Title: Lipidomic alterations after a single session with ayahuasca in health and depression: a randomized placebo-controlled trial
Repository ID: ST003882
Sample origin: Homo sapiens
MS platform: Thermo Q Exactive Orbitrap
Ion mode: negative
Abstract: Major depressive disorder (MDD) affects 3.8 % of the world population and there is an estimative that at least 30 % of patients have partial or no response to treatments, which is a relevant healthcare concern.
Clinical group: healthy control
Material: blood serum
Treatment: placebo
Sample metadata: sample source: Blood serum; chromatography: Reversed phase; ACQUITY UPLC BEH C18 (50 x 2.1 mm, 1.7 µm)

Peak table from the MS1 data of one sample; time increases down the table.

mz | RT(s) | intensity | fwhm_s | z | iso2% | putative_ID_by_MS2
540.321 | 330 | 7.3e5 | 8 | 1 | - | C25H50NO9S-
578.346 | 336 | 2.2e6 | 9 | 1 | 8 |
283.264 | 348 | 3.0e7 | 7 | 1 | 2 |
379.252 | 348 | 1.2e6 | 7 | 1 | - |
365.267 | 349 | 1.0e6 | 7 | 1 | - |
127.001 | 374 | 1.2e6 | 95 | - | - |
554.346 | 384 | 8.4e5 | 11 | 1 | 8 |
391.908 | 393 | 5.8e5 | 118 | - | - |
209.969 | 413 | 5.4e5 | 118 | - | - |
169.929 | 414 | 1.3e6 | 117 | - | - |
146.966 | 415 | 2.2e7 | 160 | - | - |
554.346 | 423 | 7.0e6 | 11 | 1 | 7 |
417.322 | 427 | 3.5e6 | 7 | 1 | 4 | C23H45O6-
580.362 | 436 | 1.1e6 | 11 | - | - | C28H55NO9P-
167.932 | 440 | 3.8e6 | 117 | - | - |
540.321 | 449 | 5.5e5 | 8 | 1 | - |
417.322 | 449 | 9.2e7 | 7 | 1 | 4 |
393.278 | 449 | 1.0e7 | 7 | 1 | 29 |
441.263 | 449 | 8.3e6 | 8 | 1 | 36 |
403.306 | 449 | 2.4e6 | 7 | 1 | 3 |
519.279 | 449 | 1.1e6 | 7 | 1 | 9 |
250.981 | 449 | 5.9e5 | 24 | - | - |
353.014 | 449 | 5.7e5 | 6 | 1 | 38 |
547.261 | 483 | 8.6e5 | 59 | - | - |
845.611 | 483 | 6.8e5 | 43 | - | - |
311.296 | 485 | 6.4e5 | 8 | - | - |
546.259 | 487 | 2.5e6 | 59 | - | - |
844.608 | 487 | 1.3e6 | 48 | - | - | PC 36:2, C44H84NO8P [M+CH3COO]-
683.594 | 487 | 1.1e6 | 50 | - | - |
686.569 | 487 | 5.6e5 | 48 | - | - |
470.279 | 494 | 2.9e6 | 79 | - | - |
521.237 | 494 | 7.6e5 | 53 | - | - |
761.581 | 494 | 6.6e5 | 29 | 1 | - |
279.233 | 497 | 6.7e5 | 45 | 1 | - |
491.243 | 498 | 9.8e5 | 63 | - | - |
489.247 | 499 | 2.2e6 | 72 | - | - |
519.240 | 499 | 1.8e6 | 81 | - | - |
468.282 | 500 | 4.8e7 | 80 | 1 | - |
471.281 | 502 | 7.5e5 | 55 | - | - |
520.241 | 502 | 6.6e5 | 55 | - | - |
479.224 | 506 | 1.1e6 | 7 | 1 | 50 |
443.247 | 508 | 6.4e6 | 6 | 1 | 10 |
503.214 | 508 | 1.3e6 | 6 | 1 | - |
506.243 | 508 | 8.0e5 | 7 | 1 | - |
519.279 | 510 | 4.7e6 | 69 | - | - |
661.526 | 510 | 1.3e6 | 38 | 1 | 19 | C37H73O9-
465.042 | 512 | 5.4e5 | 11 | - | - |
459.328 | 513 | 6.6e5 | 27 | - | - |
684.597 | 515 | 5.2e5 | 30 | - | - |
389.309 | 518 | 1.1e7 | 61 | - | - |
445.353 | 520 | 2.4e6 | 5 | 1 | - |
375.293 | 523 | 5.3e5 | 48 | - | - |
390.312 | 524 | 2.7e6 | 52 | - | - |
451.292 | 524 | 1.8e7 | 70 | - | - |
396.348 | 524 | 1.0e6 | 6 | - | - |
465.307 | 525 | 3.0e8 | 72 | 1 | 7 |
441.263 | 525 | 3.1e7 | 70 | 1 | 38 |
405.286 | 525 | 7.8e6 | 71 | - | - |
591.280 | 525 | 6.3e6 | 43 | - | - |
493.338 | 525 | 5.9e6 | 102 | 1 | 5 |
618.299 | 525 | 5.3e6 | 66 | 1 | - |
593.277 | 525 | 3.2e6 | 47 | - | - |
544.286 | 525 | 9.7e5 | 61 | - | - |
639.264 | 525 | 8.5e5 | 9 | - | - |
690.560 | 525 | 8.1e5 | 31 | - | - |
539.325 | 525 | 8.1e5 | 38 | - | - |
490.251 | 525 | 7.5e5 | 50 | - | - |
466.344 | 525 | 6.2e5 | 66 | - | - |
531.285 | 525 | 5.8e5 | 50 | 1 | - |
641.262 | 525 | 5.4e5 | 9 | - | - |
372.304 | 525 | 5.3e5 | 4 | - | - |
885.550 | 527 | 2.3e6 | 5 | 1 | 15 |
580.339 | 528 | 5.3e5 | 4 | - | - |
543.285 | 529 | 2.6e6 | 63 | - | - |
520.282 | 529 | 1.6e6 | 70 | - | - |
689.558 | 529 | 1.5e6 | 25 | - | - |
543.229 | 529 | 7.3e5 | 35 | - | - |
465.342 | 529 | 2.1e6 | 71 | - | - |
365.266 | 529 | 7.4e5 | 49 | 1 | - |
670.297 | 529 | 7.0e5 | 30 | - | - |
465.263 | 529 | 5.9e5 | 4 | - | - |
547.313 | 531 | 7.4e5 | 63 | 1 | - |
585.331 | 531 | 5.5e5 | 61 | - | - |
603.251 | 533 | 9.1e5 | 36 | - | - |
483.264 | 534 | 9.2e5 | 62 | - | - |
445.258 | 535 | 5.6e5 | 65 | - | - |
465.576 | 537 | 5.3e5 | 9 | - | - |
507.478 | 539 | 5.6e5 | 20 | - | - |
452.295 | 540 | 5.2e6 | 67 | - | - |
465.335 | 540 | 1.2e6 | 35 | - | - |
564.344 | 542 | 3.0e6 | 6 | 1 | 9 |
406.289 | 542 | 2.1e6 | 72 | - | - |
615.324 | 544 | 1.1e7 | 99 | 1 | - |
601.309 | 544 | 1.0e6 | 87 | - | - |
618.324 | 544 | 7.1e5 | 64 | - | - |
465.280 | 544 | 1.5e6 | 54 | 1 | - |
453.288 | 544 | 1.4e6 | 62 | - | - |
615.272 | 549 | 5.8e5 | 24 | - | - |
339.327 | 551 | 6.0e5 | 13 | - | - |
602.310 | 551 | 5.5e5 | 41 | - | - |
592.282 | 552 | 2.9e6 | 53 | - | - |
669.296 | 552 | 1.5e6 | 64 | - | - |
853.590 | 552 | 1.1e6 | 3 | 1 | - |
693.247 | 552 | 6.2e5 | 3 | 1 | - |
864.576 | 557 | 6.4e5 | 22 | - | - |
555.303 | 558 | 2.7e6 | 93 | 1 | - |
617.323 | 558 | 2.2e6 | 89 | - | - |
594.278 | 558 | 1.1e6 | 29 | - | - |
620.298 | 558 | 9.6e5 | 64 | - | - |
775.613 | 558 | 5.7e5 | 4 | 1 | - |
496.313 | 561 | 9.9e5 | 104 | - | - | C23H46NO10-
167.932 | 586 | 1.2e6 | 79 | - | - |
667.600 | 599 | 3.2e6 | 15 | 1 | 11 |
582.378 | 599 | 2.0e6 | 13 | - | - | LPC 18:0, C26H54NO7P [M+CH3COO]-
643.555 | 600 | 9.0e5 | 9 | 1 | 38 |
670.574 | 601 | 1.4e6 | 9 | 1 | 14 |
583.381 | 601 | 6.2e5 | 14 | - | - |
840.576 | 604 | 9.2e5 | 30 | 1 | - |
549.525 | 607 | 5.7e5 | 27 | 1 | - |
585.330 | 607 | 9.3e5 | 7 | 1 | 16 |
510.329 | 608 | 1.8e6 | 61 | 1 | - |
507.354 | 609 | 1.7e7 | 23 | 1 | 7 |
317.037 | 609 | 1.5e6 | 70 | - | - |
483.310 | 609 | 1.4e6 | 33 | - | - |
377.058 | 609 | 7.2e5 | 55 | - | - |
485.306 | 611 | 6.1e5 | 30 | 1 | - |
367.358 | 617 | 7.8e5 | 14 | 1 | - |
490.873 | 620 | 5.3e5 | 37 | - | - |
310.902 | 621 | 2.1e6 | 40 | - | - |
233.924 | 621 | 1.1e6 | 39 | - | - |
374.894 | 622 | 1.7e6 | 39 | - | - |
173.957 | 622 | 8.9e5 | 45 | - | - |
997.830 | 623 | 9.0e5 | 5 | 1 | - |
154.947 | 624 | 4.8e6 | 48 | - | - |
591.572 | 624 | 9.9e5 | 14 | - | - |
288.909 | 624 | 6.2e5 | 35 | - | - |
965.851 | 625 | 1.5e6 | 6 | 1 | 29 |
941.806 | 625 | 8.1e5 | 6 | 1 | 42 |
234.921 | 625 | 6.5e5 | 40 | - | - |
254.949 | 626 | 1.7e6 | 46 | - | - |
155.947 | 626 | 6.2e5 | 24 | - | - |
254.961 | 627 | 1.7e6 | 49 | - | - |
370.869 | 627 | 7.0e5 | 33 | 1 | - |
453.289 | 627 | 6.9e5 | 18 | 1 | - |
311.902 | 627 | 5.9e5 | 29 | - | - |
687.310 | 627 | 6.6e5 | 33 | 1 | - |
765.287 | 627 | 6.4e5 | 31 | - | - |
292.892 | 628 | 2.4e6 | 39 | - | - |
479.322 | 628 | 1.3e6 | 31 | 1 | - |
525.330 | 628 | 1.2e6 | 29 | - | - |
519.240 | 628 | 1.1e6 | 41 | - | - |
615.271 | 628 | 9.4e5 | 18 | 1 | - |
434.861 | 628 | 7.9e5 | 39 | - | - |
741.297 | 628 | 7.5e5 | 13 | 1 | 69 |
660.346 | 628 | 6.8e5 | 16 | - | - |
801.264 | 628 | 5.9e5 | 11 | - | - |
540.321 | 629 | 1.6e7 | 37 | 1 | - |
513.302 | 629 | 1.1e7 | 25 | 1 | - |
451.292 | 629 | 8.7e6 | 43 | 1 | - |
477.326 | 629 | 3.7e6 | 29 | - | - |
516.301 | 629 | 1.6e6 | 23 | - | - |
543.285 | 629 | 1.5e6 | 34 | - | - |
284.991 | 629 | 1.4e6 | 46 | - | - |
412.895 | 629 | 9.6e5 | 36 | - | - |
543.230 | 629 | 6.4e5 | 23 | 1 | - |
657.371 | 630 | 1.7e6 | 20 | - | - |
465.342 | 630 | 5.9e5 | 29 | - | - |
360.977 | 630 | 5.3e5 | 47 | - | - |
208.935 | 630 | 2.0e6 | 47 | - | - |
396.931 | 630 | 1.2e6 | 48 | - | - |
270.926 | 630 | 1.0e6 | 51 | - | - |
537.347 | 631 | 1.1e8 | 31 | 1 | 12 |
523.331 | 631 | 9.7e6 | 30 | 1 | - |
443.260 | 631 | 6.2e6 | 50 | - | - |
515.299 | 631 | 4.7e6 | 24 | - | - |
591.318 | 631 | 2.3e6 | 25 | 1 | - |
314.928 | 631 | 2.1e6 | 47 | - | - |
542.319 | 631 | 1.8e6 | 38 | 1 | - |
478.328 | 631 | 1.3e6 | 24 | - | - |
286.912 | 631 | 1.3e6 | 43 | - | - |
633.327 | 631 | 8.8e5 | 8 | 1 | - |
675.291 | 631 | 8.4e5 | 16 | - | - |
597.350 | 631 | 7.4e5 | 24 | 1 | - |
143.021 | 631 | 7.0e5 | 66 | - | - |
658.373 | 632 | 8.4e5 | 21 | 1 | - |
330.893 | 632 | 7.0e5 | 46 | - | - |
474.854 | 632 | 6.4e5 | 35 | - | - |
517.300 | 632 | 6.1e5 | 13 | - | - |
521.237 | 632 | 5.8e5 | 33 | - | - |
441.263 | 632 | 1.6e7 | 49 | - | - |
381.374 | 632 | 6.5e5 | 19 | 1 | - |
292.946 | 633 | 6.7e5 | 35 | - | - |
561.287 | 633 | 5.7e5 | 34 | - | - |
142.020 | 634 | 2.9e6 | 107 | - | - |
390.914 | 634 | 5.8e5 | 36 | - | - |
232.925 | 634 | 6.2e6 | 47 | - | - |
442.266 | 634 | 4.5e6 | 48 | - | - |
236.992 | 634 | 2.9e6 | 56 | - | - |
127.001 | 634 | 2.8e6 | 54 | - | - |
444.262 | 634 | 1.9e6 | 48 | - | - |
547.313 | 634 | 6.1e5 | 33 | - | - |
509.359 | 634 | 5.6e5 | 16 | - | - |
202.987 | 635 | 4.7e6 | 56 | - | - |
219.007 | 635 | 1.2e6 | 81 | - | - |
414.887 | 635 | 8.9e5 | 41 | - | - |
187.010 | 635 | 6.4e5 | 51 | - | - |
238.989 | 635 | 5.7e5 | 38 | - | - |
352.929 | 636 | 2.5e6 | 53 | - | - |
210.932 | 636 | 8.6e5 | 43 | - | - |
544.287 | 636 | 5.8e5 | 36 | - | - |
566.380 | 637 | 1.1e6 | 28 | 1 | - |
451.452 | 637 | 6.4e5 | 12 | 1 | - |
670.574 | 637 | 5.4e5 | 22 | - | - |
400.999 | 638 | 9.5e5 | 50 | - | - |
574.966 | 638 | 6.5e5 | 44 | - | - |
174.955 | 638 | 5.7e5 | 41 | - | - |
217.014 | 638 | 5.6e5 | 11 | - | - |
394.980 | 638 | 5.3e5 | 43 | - | - |
565.378 | 639 | 2.5e6 | 30 | - | - |
741.335 | 639 | 1.1e6 | 20 | 1 | - |
434.932 | 639 | 9.6e5 | 49 | - | - |
318.995 | 639 | 8.9e5 | 52 | - | - |
628.344 | 639 | 1.7e6 | 20 | 1 | 23 |
605.480 | 640 | 2.8e6 | 6 | 1 | - |
366.993 | 640 | 1.1e6 | 34 | - | - |
538.999 | 640 | 8.7e5 | 61 | - | - |
611.365 | 640 | 5.4e5 | 21 | - | - |
687.364 | 641 | 9.4e6 | 26 | 1 | 27 |
663.320 | 641 | 3.5e6 | 18 | 1 | 52 |
581.434 | 641 | 8.6e5 | 4 | - | - |
723.286 | 641 | 7.2e5 | 16 | - | - |
690.338 | 642 | 3.7e6 | 19 | 1 | 30 |
627.342 | 642 | 3.6e6 | 23 | - | - |
747.331 | 642 | 1.5e6 | 28 | 1 | 33 |
673.348 | 642 | 8.0e5 | 25 | - | - |
633.619 | 642 | 1.2e6 | 11 | - | - |
336.910 | 642 | 8.4e5 | 43 | - | - |
358.946 | 642 | 6.4e5 | 39 | - | - |
299.006 | 644 | 1.3e7 | 143 | - | - |
215.005 | 644 | 2.8e6 | 59 | - | - |
395.390 | 644 | 9.6e5 | 9 | 1 | - |
465.467 | 644 | 8.0e5 | 13 | 1 | - |
218.999 | 644 | 6.2e5 | 84 | - | - |
634.622 | 644 | 6.0e5 | 9 | - | - |
216.994 | 644 | 5.8e5 | 74 | - | - |
223.020 | 645 | 3.6e6 | 102 | - | - |
216.992 | 645 | 6.4e5 | 162 | - | - |
374.992 | 646 | 4.6e6 | 98 | 1 | - |
305.023 | 646 | 2.6e6 | 113 | - | - |
390.313 | 646 | 1.5e6 | 132 | - | - |
274.972 | 646 | 1.3e6 | 54 | - | - |
353.014 | 646 | 7.4e5 | 67 | - | - |
239.060 | 646 | 6.6e5 | 94 | - | - |
476.984 | 646 | 6.3e5 | 36 | - | - |
837.326 | 646 | 5.9e5 | 18 | 1 | - |
217.014 | 646 | 5.2e5 | 13 | - | - |
299.081 | 647 | 2.0e6 | 107 | - | - |
456.995 | 647 | 1.9e6 | 108 | - | - |
677.536 | 647 | 8.2e5 | 4 | - | - |
519.279 | 647 | 2.4e6 | 44 | - | - |
237.993 | 647 | 6.0e5 | 40 | - | - |
336.964 | 647 | 5.8e5 | 40 | - | - |
352.948 | 647 | 5.6e5 | 44 | - | - |
409.405 | 648 | 8.2e5 | 14 | - | - |
250.982 | 648 | 8.0e5 | 36 | - | - |
418.913 | 648 | 6.4e5 | 48 | - | - |
382.013 | 649 | 8.2e5 | 86 | - | - |
300.009 | 649 | 1.3e6 | 117 | - | - |
627.521 | 651 | 5.8e5 | 5 | - | - |
381.009 | 652 | 5.6e6 | 127 | - | - |
520.282 | 653 | 7.8e5 | 43 | - | - |
463.012 | 654 | 1.9e6 | 121 | - | - |
679.552 | 654 | 7.4e5 | 6 | 1 | - |
675.666 | 655 | 1.1e6 | 12 | 1 | - |
493.499 | 655 | 7.7e5 | 11 | 1 | - |
387.026 | 656 | 1.2e6 | 108 | - | - |
610.388 | 656 | 5.5e5 | 17 | - | - |
529.463 | 656 | 5.3e5 | 4 | - | - |
136.991 | 658 | 1.1e6 | 117 | - | - |
137.027 | 658 | 9.1e5 | 76 | - | - |
228.040 | 658 | 5.8e5 | 156 | - | - |
655.552 | 659 | 1.0e6 | 5 | 1 | - |
545.015 | 659 | 6.7e5 | 94 | - | - |
507.514 | 659 | 8.3e5 | 13 | 1 | - |
423.421 | 659 | 8.2e5 | 8 | - | - |
651.605 | 660 | 1.4e6 | 6 | 1 | - | C40H79N2O4-
949.855 | 660 | 5.9e5 | 7 | 1 | - |
683.595 | 661 | 1.0e6 | 12 | - | - |
609.386 | 661 | 9.6e5 | 24 | - | - |
654.579 | 661 | 6.7e5 | 6 | 1 | - |
627.560 | 661 | 5.4e5 | 5 | - | - |
717.713 | 662 | 1.1e6 | 9 | 1 | - |
683.584 | 666 | 9.8e5 | 3 | - | - |
535.546 | 666 | 9.4e5 | 9 | 1 | - |
389.273 | 667 | 1.7e6 | 6 | 1 | - |
749.553 | 667 | 6.2e5 | 5 | 1 | - |
1042.530 | 667 | 5.6e5 | 10 | 1 | - |
549.562 | 668 | 9.7e5 | 10 | 1 | - |
773.598 | 668 | 8.4e5 | 6 | 1 | - |
981.561 | 668 | 6.7e5 | 13 | - | - |
913.557 | 668 | 6.2e5 | 13 | 1 | - |
776.575 | 668 | 5.6e5 | 4 | - | - |
979.560 | 669 | 5.6e5 | 12 | - | - |
856.561 | 669 | 3.7e6 | 15 | - | - |
1039.528 | 669 | 9.5e5 | 10 | 1 | 73 |
759.760 | 669 | 8.8e5 | 9 | - | - |
936.595 | 669 | 6.3e5 | 16 | 1 | - |
875.572 | 669 | 6.1e5 | 15 | 1 | - |
853.591 | 670 | 1.3e7 | 14 | 1 | 33 |
829.546 | 670 | 5.8e6 | 15 | 1 | 55 |
907.562 | 670 | 1.3e6 | 13 | 1 | 42 |
465.467 | 670 | 7.8e5 | 10 | - | - |
701.594 | 670 | 6.2e5 | 18 | 1 | - |
839.575 | 670 | 5.7e5 | 9 | - | - |
857.566 | 672 | 2.8e6 | 14 | 1 | 20 |
793.567 | 672 | 1.9e6 | 14 | 1 | 33 |
935.594 | 672 | 1.1e6 | 14 | - | - |
980.563 | 672 | 5.3e5 | 9 | - | - |
197.049 | 673 | 1.2e7 | 138 | 1 | - |
577.593 | 673 | 8.9e5 | 9 | 1 | - |
379.252 | 674 | 7.7e5 | 50 | - | - |
763.600 | 674 | 6.8e5 | 18 | - | - |
761.598 | 675 | 1.9e6 | 21 | - | - |
985.597 | 676 | 9.2e5 | 17 | 1 | - |
591.608 | 676 | 8.2e5 | 9 | - | - |
895.637 | 676 | 8.1e5 | 14 | - | - |
858.618 | 676 | 6.6e5 | 13 | - | - |
801.807 | 677 | 7.2e5 | 9 | - | - |
753.568 | 678 | 5.3e6 | 17 | - | - |
715.586 | 678 | 1.7e6 | 17 | 1 | - |
722.514 | 678 | 1.0e6 | 9 | 1 | - |
904.585 | 678 | 9.3e5 | 13 | 1 | - |
777.616 | 679 | 1.6e7 | 18 | 1 | - |
925.630 | 679 | 4.8e6 | 17 | 1 | 41 |
902.588 | 679 | 1.9e6 | 14 | - | - |
865.607 | 679 | 1.1e6 | 18 | 1 | 55 |
755.570 | 679 | 9.5e5 | 14 | - | - |
896.639 | 679 | 5.6e5 | 10 | - | - |
901.586 | 679 | 1.9e6 | 17 | - | - |
619.640 | 679 | 7.4e5 | 8 | 1 | - |
778.588 | 680 | 1.6e7 | 19 | 1 | - |
829.585 | 680 | 2.3e6 | 16 | 1 | - |
979.603 | 680 | 6.6e5 | 9 | 1 | - |
775.613 | 681 | 6.6e7 | 19 | 1 | - |
751.569 | 681 | 1.0e7 | 18 | 1 | - |
124.991 | 681 | 7.5e6 | 42 | - | - |
754.570 | 681 | 2.6e6 | 15 | - | - |
928.599 | 681 | 1.7e6 | 16 | 1 | 61 |
762.600 | 681 | 1.4e6 | 22 | - | - |
903.585 | 681 | 1.3e6 | 17 | - | - |
857.615 | 681 | 9.6e5 | 13 | - | - |
841.590 | 681 | 6.4e5 | 20 | 1 | - |
806.618 | 681 | 5.6e5 | 21 | 1 | - |
781.591 | 682 | 1.4e6 | 17 | 1 | - |
748.529 | 682 | 7.2e5 | 14 | 1 | - |
633.655 | 682 | 6.0e5 | 9 | 1 | - |
803.645 | 682 | 1.8e6 | 22 | 1 | 26 |
717.590 | 683 | 5.3e5 | 19 | - | - |
849.632 | 684 | 5.5e5 | 15 | 1 | - |
661.687 | 684 | 6.0e5 | 6 | 1 | - |
198.048 | 691 | 6.0e5 | 91 | - | - |
124.991 | 695 | 9.1e6 | 12 | - | - |
393.171 | 695 | 1.4e6 | 122 | - | - |
393.268 | 695 | 9.0e5 | 81 | - | - |
124.991 | 697 | 8.9e6 | 4 | - | - |
337.236 | 698 | 1.5e6 | 132 | - | - |
421.299 | 700 | 1.1e6 | 116 | - | - |
365.267 | 701 | 2.0e6 | 126 | - | - |
143.108 | 707 | 2.2e6 | 502 | - | - | C8H15O2-
683.595 | 708 | 1.1e6 | 83 | - | - |
417.212 | 710 | 1.1e6 | 96 | - | - |
659.550 | 710 | 9.9e5 | 100 | - | - |
257.140 | 710 | 7.7e5 | 109 | - | - |
431.229 | 711 | 6.7e5 | 92 | - | - |
415.234 | 712 | 6.2e5 | 78 | - | - |
185.155 | 712 | 1.0e6 | 109 | - | - |
331.140 | 712 | 7.0e5 | 110 | - | - |
341.196 | 712 | 6.4e5 | 88 | - | - |
269.249 | 713 | 1.9e6 | 94 | - | - |
228.205 | 713 | 6.7e5 | 83 | - | - |
375.203 | 713 | 6.6e5 | 87 | - | - |
339.290 | 714 | 1.0e6 | 96 | - | - |
329.161 | 714 | 7.6e5 | 94 | - | - |
137.027 | 714 | 7.4e5 | 18 | - | - |
379.155 | 714 | 6.1e5 | 122 | - | - |
381.262 | 714 | 5.5e5 | 82 | - | - |
269.212 | 715 | 9.0e5 | 95 | - | - | C16H29O3-
155.071 | 715 | 7.4e5 | 119 | - | - |
281.249 | 717 | 1.2e6 | 101 | - | - |
325.311 | 717 | 5.5e5 | 69 | - | - |
359.208 | 717 | 5.5e5 | 76 | - | - |
227.165 | 717 | 5.5e5 | 83 | - | - |
299.186 | 717 | 5.4e5 | 73 | - | - |
199.170 | 718 | 2.4e6 | 98 | - | - | C12H23O2-
401.218 | 718 | 6.3e5 | 97 | - | - |
315.145 | 718 | 7.4e5 | 121 | - | - |
369.301 | 718 | 6.7e5 | 94 | - | - |
213.150 | 719 | 1.8e6 | 100 | - | - |
213.186 | 719 | 1.3e6 | 101 | - | - |
185.082 | 719 | 7.1e5 | 119 | - | - |
